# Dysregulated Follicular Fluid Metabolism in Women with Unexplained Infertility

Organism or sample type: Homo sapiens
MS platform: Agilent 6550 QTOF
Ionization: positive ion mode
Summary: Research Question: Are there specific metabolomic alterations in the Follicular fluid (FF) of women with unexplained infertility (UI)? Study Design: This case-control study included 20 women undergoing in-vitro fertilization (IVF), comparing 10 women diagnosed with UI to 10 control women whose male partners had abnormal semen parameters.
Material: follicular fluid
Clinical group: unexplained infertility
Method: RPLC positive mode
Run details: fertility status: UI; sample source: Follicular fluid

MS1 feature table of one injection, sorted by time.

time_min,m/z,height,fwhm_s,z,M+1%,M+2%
4.34,197.1523,6.8e3,16,-,-,-
4.34,193.0939,5.7e3,47,-,-,-
4.34,263.1332,5.3e3,17,-,-,-
4.34,196.0964,3.7e3,16,-,-,-
4.34,299.1459,3.5e3,101,-,-,-
4.34,178.0832,3.5e3,20,-,-,-
4.34,312.1789,2.8e3,33,-,-,-
4.34,336.1743,2.6e3,38,-,-,-
4.34,310.1641,2.5e3,63,-,-,-
4.34,226.1102,2.0e3,44,-,-,-
4.34,333.1442,1.7e3,43,-,-,-
4.34,258.1107,1.5e3,69,-,-,-
4.34,154.1221,1.3e3,58,-,-,-
4.42,219.0797,1.8e4,30,-,-,-
4.42,208.1325,1.6e4,24,-,-,-
4.42,225.1132,9.6e3,30,-,-,-
4.42,152.0701,8.8e3,20,-,-,-
4.42,226.1429,8.3e3,30,-,-,-
4.42,321.1519,8.2e3,17,-,-,-
4.42,216.1579,7.5e3,39,-,-,-
4.42,304.1525,5.9e3,30,-,-,-
4.42,236.0826,5.3e3,24,-,-,-
4.42,316.1745,5.0e3,26,-,-,-
4.42,157.1217,3.2e3,26,-,-,-
4.42,278.1390,3.0e3,75,-,-,-
4.42,207.0788,2.8e3,24,-,-,-
4.42,147.0443,2.8e3,167,-,-,-
4.42,190.0800,2.6e3,16,-,-,-
4.42,309.1700,2.4e3,27,-,-,-
4.42,274.1626,2.3e3,31,-,-,-
4.42,291.1271,2.1e3,33,-,-,-
4.42,354.1898,1.5e3,47,-,-,-
4.42,241.1055,1.4e3,66,-,-,-
4.42,151.0375,1.4e3,34,-,-,-
4.48,238.1431,1.5e4,48,-,-,-
4.48,166.1220,1.4e4,36,-,-,-
4.48,240.1571,7.9e3,57,-,-,-
4.48,213.1460,6.8e3,16,-,-,-
4.48,135.0440,5.6e3,107,-,-,-
4.48,214.1426,4.4e3,42,-,-,-
4.48,174.0934,3.9e3,33,-,-,-
4.48,234.1117,3.9e3,51,-,-,-
4.48,267.1220,3.7e3,47,-,-,-
4.48,183.1060,3.1e3,47,-,-,-
4.48,274.1987,3.0e3,51,-,-,-
4.48,113.1063,2.6e3,70,-,-,-
4.48,276.1222,2.4e3,63,-,-,-
4.48,150.1101,2.1e3,56,-,-,-
4.48,279.1230,2.1e3,44,-,-,-
4.48,297.1299,1.9e3,55,-,-,-
4.48,189.1260,1.9e3,62,-,-,-
4.48,464.3339,1.7e3,16,-,-,-
4.48,358.2203,1.7e3,26,-,-,-
4.48,332.2032,1.7e3,44,-,-,-
4.56,228.1588,9.5e3,19,-,-,-
4.56,101.0592,8.1e3,21,-,-,-
4.56,328.1538,6.0e3,28,-,-,-
4.56,257.0563,4.9e3,19,-,-,-
4.56,302.1135,4.4e3,16,-,-,-
4.56,170.1169,4.3e3,41,-,-,-
4.56,162.0923,2.9e3,75,-,-,-
4.56,331.1647,2.8e3,30,-,-,-
4.56,269.1802,2.5e3,16,-,-,-
4.56,293.1406,2.2e3,52,-,-,-
4.56,360.2361,2.1e3,39,-,-,-
4.56,120.0871,1.5e3,20,-,-,-
4.56,308.1487,1.5e3,63,-,-,-
4.56,288.1222,1.4e3,28,-,-,-
4.62,199.1322,9.6e3,21,-,-,-
4.62,159.0798,7.3e3,84,-,-,-
4.62,201.1480,6.8e3,25,-,-,-
4.62,100.1119,6.3e3,17,-,-,-
4.62,222.1117,6.1e3,82,-,-,-
4.62,210.1486,6.0e3,85,-,-,-
4.62,252.1611,5.4e3,36,-,-,-
4.62,136.0769,5.2e3,78,-,-,-
4.62,124.0775,5.1e3,51,-,-,-
4.62,262.1388,4.0e3,20,-,-,-
4.62,243.1187,3.8e3,39,-,-,-
4.62,295.1607,3.6e3,43,-,-,-
4.62,309.1747,3.6e3,39,-,-,-
4.62,288.1780,2.8e3,68,-,-,-
4.62,338.1518,2.7e3,24,-,-,-
4.62,318.2248,2.1e3,23,-,-,-
4.62,218.1735,2.0e3,55,-,-,-
4.62,250.1036,1.9e3,30,-,-,-
4.62,347.1606,1.8e3,55,-,-,-
4.69,351.2831,1.8e4,24,1,21,-
4.69,127.0748,1.4e4,21,-,-,-
4.69,183.1377,1.3e4,31,-,-,-
4.69,180.1036,8.0e3,90,-,-,-
4.69,404.2617,5.2e3,20,-,-,-
4.69,248.1291,3.5e3,54,-,-,-
4.69,299.1112,2.9e3,24,-,-,-
4.69,329.2048,2.0e3,28,-,-,-
4.75,363.1617,1.5e4,12,-,-,-
4.75,280.1532,1.0e4,19,-,-,-
4.75,270.1688,9.7e3,24,-,-,-
4.75,446.2355,8.3e3,16,-,-,-
4.75,117.0550,6.4e3,43,-,-,-
4.75,298.2202,5.6e3,35,-,-,-
4.75,156.1378,4.7e3,53,-,-,-
4.75,169.1229,4.7e3,45,-,-,-
4.75,344.1630,4.6e3,23,-,-,-
4.75,236.1277,4.6e3,48,-,-,-
4.75,318.1690,4.6e3,52,-,-,-
4.75,408.2712,4.6e3,24,-,-,-
4.75,266.1378,4.4e3,66,-,-,-
4.75,327.1903,3.5e3,32,-,-,-
4.75,204.1021,2.8e3,97,-,-,-
4.75,110.0990,2.2e3,68,-,-,-
4.75,132.0825,2.2e3,74,-,-,-
4.75,230.1164,1.9e3,63,-,-,-
4.75,251.1979,1.7e3,48,-,-,-
4.84,304.2463,1.2e4,16,-,-,-
4.84,144.1371,1.0e4,20,-,-,-
4.84,137.0592,9.6e3,39,-,-,-
4.84,225.1514,5.8e3,36,-,-,-
4.84,125.0592,5.5e3,106,-,-,-
4.84,269.1339,5.1e3,39,-,-,-
4.84,254.1732,5.0e3,70,-,-,-
4.84,211.1779,4.6e3,20,-,-,-
4.84,348.2345,3.8e3,56,-,-,-
4.84,217.1574,3.8e3,46,-,-,-
4.84,290.2291,3.0e3,16,-,-,-
4.84,254.1397,2.9e3,82,-,-,-
4.84,297.1739,2.8e3,28,-,-,-
4.84,351.1785,2.1e3,71,-,-,-
4.89,245.0774,1.6e4,31,-,-,-
4.89,166.1582,1.2e4,16,-,-,-
4.89,188.1631,1.2e4,19,-,-,-
4.89,219.1102,1.1e4,23,-,-,-
4.89,273.1299,1.1e4,19,-,-,-
4.89,223.0952,1.0e4,28,-,-,-
4.89,168.1023,8.9e3,27,-,-,-
4.89,321.1673,8.0e3,39,-,-,-
4.89,233.1155,5.7e3,81,-,-,-
4.89,228.1011,3.3e3,89,-,-,-
4.89,218.1189,3.0e3,81,-,-,-
4.89,272.1267,2.1e3,63,-,-,-
4.94,328.2310,1.8e4,14,-,-,-
4.94,165.0891,1.7e4,38,-,-,-
4.94,151.0749,1.6e4,35,-,-,-
4.94,133.0847,1.5e4,19,-,-,-
4.94,142.1216,1.3e4,14,-,-,-
4.94,163.0380,1.2e4,18,-,-,-
4.94,113.0959,8.4e3,19,-,-,-
4.94,121.0283,8.2e3,56,-,-,-
4.94,264.1602,8.0e3,62,-,-,-
4.94,183.1004,7.2e3,45,-,-,-
4.94,332.2032,4.8e3,20,-,-,-
4.94,344.2040,4.6e3,31,-,-,-
4.94,365.2287,4.6e3,18,-,-,-
4.94,374.2436,4.3e3,20,-,-,-
4.94,257.1348,4.0e3,23,-,-,-
4.94,178.0863,3.4e3,39,-,-,-
4.94,134.0970,3.3e3,35,-,-,-
4.94,326.1939,3.3e3,35,-,-,-
4.94,161.0626,2.8e3,36,-,-,-
4.94,322.1657,2.8e3,75,-,-,-
4.94,301.2048,2.8e3,18,-,-,-
4.94,262.1788,2.7e3,23,-,-,-
4.94,338.1949,2.5e3,59,-,-,-
4.94,290.1384,2.4e3,47,-,-,-
4.94,366.2287,2.0e3,42,-,-,-
4.94,307.2137,2.0e3,14,-,-,-
5.02,219.1366,1.6e4,91,-,-,-
5.02,246.1685,1.2e4,18,-,-,-
5.02,206.1180,9.6e3,52,-,-,-
5.02,318.1178,9.2e3,28,-,-,-
5.02,128.1424,7.7e3,15,-,-,-
5.02,339.0958,6.0e3,18,-,-,-
5.02,265.1414,6.0e3,51,-,-,-
5.02,151.1474,5.6e3,29,-,-,-
5.02,247.1360,5.1e3,68,-,-,-
5.02,198.1506,4.6e3,26,-,-,-
5.02,336.1308,4.6e3,28,-,-,-
5.02,344.2408,4.2e3,39,-,-,-
5.02,193.0858,4.0e3,43,-,-,-
5.02,116.1062,3.6e3,23,-,-,-
5.02,311.1468,3.5e3,68,-,-,-
5.02,284.1282,3.4e3,35,-,-,-
5.02,300.1098,3.4e3,18,-,-,-
5.02,245.1869,3.1e3,23,-,-,-
5.02,199.0948,2.9e3,43,-,-,-
5.02,217.0800,2.7e3,18,-,-,-
5.02,260.1272,2.6e3,132,-,-,-
5.02,220.0954,2.6e3,16,-,-,-
5.02,368.2043,1.7e3,48,-,-,-
5.07,195.1366,1.8e4,39,-,-,-
5.07,291.1563,1.6e4,30,1,24,-
5.07,271.1524,1.5e4,23,-,-,-
5.07,227.1724,1.5e4,20,-,-,-
5.07,117.0690,1.3e4,72,-,-,-
5.07,258.1685,1.2e4,23,-,-,-
5.07,268.1527,9.8e3,51,-,-,-
5.07,215.1406,9.2e3,41,-,-,-
5.07,267.1568,8.7e3,56,-,-,-
5.07,215.0847,6.8e3,20,-,-,-
5.07,287.1449,6.8e3,23,-,-,-
5.07,244.1892,6.3e3,18,-,-,-
5.07,256.1887,6.1e3,26,-,-,-
5.07,169.0849,6.1e3,30,-,-,-
5.07,450.1894,5.2e3,23,-,-,-
5.07,269.1736,5.1e3,81,-,-,-
5.07,266.1738,4.4e3,52,-,-,-
5.07,277.1424,4.3e3,61,-,-,-
5.07,333.1664,4.2e3,18,-,-,-
5.07,293.1370,4.2e3,46,-,-,-
5.07,220.1369,3.8e3,80,-,-,-
5.07,390.2451,3.1e3,26,-,-,-
5.07,262.1435,2.9e3,40,-,-,-
5.07,205.0951,2.8e3,59,-,-,-
5.07,307.1556,2.7e3,81,-,-,-
5.07,181.1566,2.7e3,40,-,-,-
5.07,392.2612,2.5e3,18,-,-,-
5.07,153.0546,2.4e3,94,-,-,-
5.07,214.1788,2.3e3,28,-,-,-
5.07,288.1575,2.3e3,38,-,-,-
5.07,358.1642,2.3e3,16,-,-,-
5.07,302.1373,2.2e3,78,-,-,-
5.07,320.2409,2.0e3,31,-,-,-
5.14,273.1665,1.8e4,23,-,-,-
5.14,200.1630,1.5e4,15,-,-,-
5.14,255.1595,1.2e4,16,-,-,-
5.14,238.1790,9.9e3,15,-,-,-
5.14,196.1337,9.4e3,26,-,-,-
5.14,140.1422,9.2e3,15,-,-,-
5.14,203.1417,9.1e3,33,-,-,-
5.14,229.1440,8.6e3,22,-,-,-
5.14,208.1683,8.1e3,18,-,-,-
5.14,155.1056,6.0e3,61,-,-,-
5.14,293.1731,5.2e3,48,-,-,-
5.14,245.1512,5.1e3,107,-,-,-
5.14,319.0967,3.9e3,35,-,-,-
5.14,268.1898,3.2e3,68,-,-,-
5.14,224.1648,3.1e3,35,-,-,-
5.14,120.0844,2.4e3,58,-,-,-
5.14,336.1810,2.1e3,33,-,-,-
5.21,166.0856,1.7e4,15,-,-,-
5.21,137.0956,1.6e4,48,-,-,-
5.21,226.1789,1.3e4,28,-,-,-
5.21,516.3284,1.2e4,18,-,-,-
5.21,249.1472,8.4e3,76,-,-,-
5.21,407.1882,7.0e3,15,-,-,-
5.21,242.1737,5.3e3,19,-,-,-
5.21,320.1788,4.7e3,15,-,-,-
5.21,352.2457,3.8e3,22,-,-,-
5.21,279.1588,3.8e3,80,-,-,-
5.21,103.0748,3.0e3,50,-,-,-
5.21,325.1628,2.9e3,15,-,-,-
5.21,296.1279,2.6e3,30,-,-,-
5.21,302.2288,2.6e3,22,-,-,-
5.21,105.0334,2.6e3,77,-,-,-
5.21,358.2551,2.3e3,25,-,-,-
5.21,246.1129,2.0e3,31,-,-,-
5.27,270.2044,1.5e4,15,-,-,-
5.27,123.1161,1.3e4,70,-,-,-
5.27,209.0587,1.2e4,18,-,-,-
5.27,250.0934,1.0e4,14,-,-,-
5.27,224.1278,9.1e3,33,-,-,-
5.27,198.1838,9.0e3,22,-,-,-
5.27,183.0797,8.3e3,29,-,-,-
5.27,246.1483,7.2e3,18,-,-,-
5.27,318.2224,6.8e3,20,-,-,-
5.27,544.3598,6.5e3,18,-,-,-
5.27,334.1053,5.2e3,71,-,-,-
5.27,358.2197,4.9e3,25,-,-,-
5.27,192.1385,4.9e3,72,-,-,-
5.27,365.1954,4.6e3,28,-,-,-
5.27,401.2341,4.4e3,20,-,-,-
5.27,212.1635,4.0e3,29,-,-,-
5.27,199.1435,3.6e3,26,-,-,-
5.27,187.1101,3.5e3,107,-,-,-
5.27,188.1068,3.4e3,66,-,-,-
5.27,285.1669,3.3e3,45,-,-,-
5.27,329.1561,2.7e3,66,-,-,-
5.27,331.2259,2.4e3,33,-,-,-
5.27,306.1706,2.4e3,27,-,-,-
5.27,274.1433,2.1e3,53,-,-,-
5.27,510.2100,2.1e3,15,-,-,-
5.33,151.1106,1.6e4,76,-,-,-
5.33,263.1622,1.5e4,43,-,-,-
5.33,227.1269,1.3e4,28,-,-,-
5.33,249.1109,1.2e4,18,-,-,-
5.33,205.1207,1.1e4,68,-,-,-
5.33,241.1425,9.7e3,37,-,-,-
5.33,177.1259,8.3e3,79,-,-,-
5.33,388.2663,8.3e3,15,-,-,-
5.33,172.1685,7.6e3,25,-,-,-
5.33,130.0654,7.6e3,32,-,-,-
5.33,234.1052,6.3e3,17,-,-,-
5.33,533.3031,5.4e3,14,-,-,-
5.33,305.1708,4.4e3,20,-,-,-
5.33,150.0392,3.8e3,24,-,-,-
5.33,169.1221,3.8e3,24,-,-,-
5.33,294.2036,3.2e3,50,-,-,-
5.33,323.1858,3.1e3,58,-,-,-
5.33,185.0662,2.8e3,256,-,-,-
5.33,374.2502,2.6e3,13,-,-,-
5.33,189.0690,2.5e3,30,-,-,-
5.33,191.0135,2.3e3,60,-,-,-
5.39,207.1364,8.5e3,107,-,-,-
5.39,334.1936,5.4e3,24,-,-,-
5.39,168.1373,5.4e3,25,-,-,-
5.39,216.1943,4.9e3,13,-,-,-
5.39,356.1853,4.8e3,13,-,-,-
5.39,282.2041,4.7e3,53,-,-,-
5.39,281.1348,4.6e3,28,-,-,-
5.39,280.1326,4.4e3,27,-,-,-
5.39,194.1532,4.1e3,25,-,-,-
5.39,232.1335,3.4e3,42,-,-,-
5.39,282.1102,2.4e3,37,-,-,-
5.39,357.1895,2.0e3,13,-,-,-
5.44,121.0639,1.8e4,34,-,-,-
5.44,347.1667,1.6e4,17,-,-,-
5.44,178.1216,1.6e4,74,-,-,-
5.44,570.3755,1.6e4,17,-,-,-
5.44,267.1216,1.5e4,20,-,-,-
5.44,192.1012,1.4e4,40,-,-,-
5.44,133.1002,1.1e4,111,-,-,-
5.44,228.1943,1.1e4,33,-,-,-
5.44,458.2322,1.1e4,30,1,30,-
5.44,103.0537,1.1e4,34,-,-,-
5.44,241.1786,9.2e3,40,-,-,-
5.44,301.1612,7.8e3,32,-,-,-
5.44,331.1730,7.6e3,17,-,-,-
5.44,369.1692,7.0e3,23,-,-,-
5.44,413.1757,5.9e3,30,-,-,-
5.44,315.1764,5.0e3,27,-,-,-
5.44,137.1319,4.8e3,84,-,-,-
5.44,285.1093,4.6e3,13,-,-,-
5.44,300.1771,4.1e3,31,-,-,-
5.44,148.1127,3.8e3,61,-,-,-
5.44,184.2044,3.7e3,13,-,-,-
5.44,505.3082,3.7e3,13,-,-,-
5.44,457.2354,2.8e3,24,-,-,-
5.44,185.0945,2.6e3,25,-,-,-
5.49,146.1531,1.5e4,13,-,-,-
5.49,201.1258,1.4e4,27,-,-,-
5.49,446.2537,1.2e4,27,1,26,-
5.49,425.1337,8.4e3,27,-,-,-
5.49,143.0847,8.2e3,24,-,-,-
5.49,281.1004,8.1e3,30,-,-,-
5.49,308.1846,7.9e3,35,-,-,-
5.49,239.1631,7.7e3,100,-,-,-
5.49,460.2566,5.6e3,13,-,-,-
5.49,348.2723,4.8e3,20,-,-,-
5.49,476.2513,3.9e3,24,-,-,-
5.49,186.1841,3.3e3,30,-,-,-
5.49,261.1461,3.3e3,58,-,-,-
5.49,466.2211,3.3e3,24,-,-,-
5.55,179.0623,1.8e4,13,-,-,-
5.55,467.2426,1.8e4,14,-,-,-
5.55,302.1947,1.4e4,17,-,-,-
5.55,173.1637,1.2e4,13,-,-,-
5.55,205.1573,7.4e3,53,-,-,-
5.55,217.1214,7.1e3,45,-,-,-
5.55,327.0059,7.0e3,27,-,-,-
5.55,329.0032,6.2e3,27,-,-,-
5.55,153.0683,5.8e3,13,-,-,-
5.55,250.1788,5.8e3,30,-,-,-
5.55,398.2028,5.0e3,13,-,-,-
5.55,202.1253,3.9e3,35,-,-,-
5.55,309.1289,2.7e3,16,-,-,-
5.55,431.2006,2.5e3,20,-,-,-
5.55,278.1159,2.2e3,13,-,-,-
5.61,309.2244,1.6e4,17,-,-,-
5.61,117.0904,1.4e4,579,-,-,-
5.61,232.0742,1.3e4,17,-,-,-
5.61,361.1833,1.2e4,14,-,-,-
5.61,253.1426,1.1e4,20,-,-,-
5.61,153.1265,9.5e3,45,-,-,-
5.61,462.2852,8.2e3,20,-,-,-
5.61,501.3497,5.9e3,17,-,-,-
5.61,428.2523,5.7e3,20,-,-,-
5.61,289.1437,5.6e3,24,-,-,-
5.61,336.2156,5.0e3,27,-,-,-
5.61,445.2617,4.7e3,20,-,-,-
5.61,263.1273,4.0e3,73,-,-,-
5.61,257.1743,3.9e3,27,-,-,-
5.61,342.1686,3.1e3,45,-,-,-
5.61,215.1050,2.8e3,27,-,-,-
5.61,376.1601,2.6e3,13,-,-,-
5.61,306.2076,2.0e3,26,-,-,-
5.66,158.0718,9.5e3,14,-,-,-
5.66,173.0949,9.5e3,20,-,-,-
5.66,216.1377,7.8e3,24,-,-,-
5.66,189.1257,6.4e3,110,-,-,-
5.66,237.1109,6.0e3,60,-,-,-
5.66,157.0643,5.8e3,14,-,-,-
5.66,303.1921,5.7e3,123,-,-,-
5.66,280.1891,5.4e3,20,-,-,-
5.66,144.0561,4.9e3,17,-,-,-
5.66,255.1198,4.6e3,50,-,-,-
5.66,145.0646,4.5e3,102,-,-,-
5.66,230.1167,3.9e3,17,-,-,-
5.72,177.0888,1.8e4,24,-,-,-
5.72,355.2295,1.7e4,13,-,-,-
5.72,377.2125,1.7e4,13,-,-,-
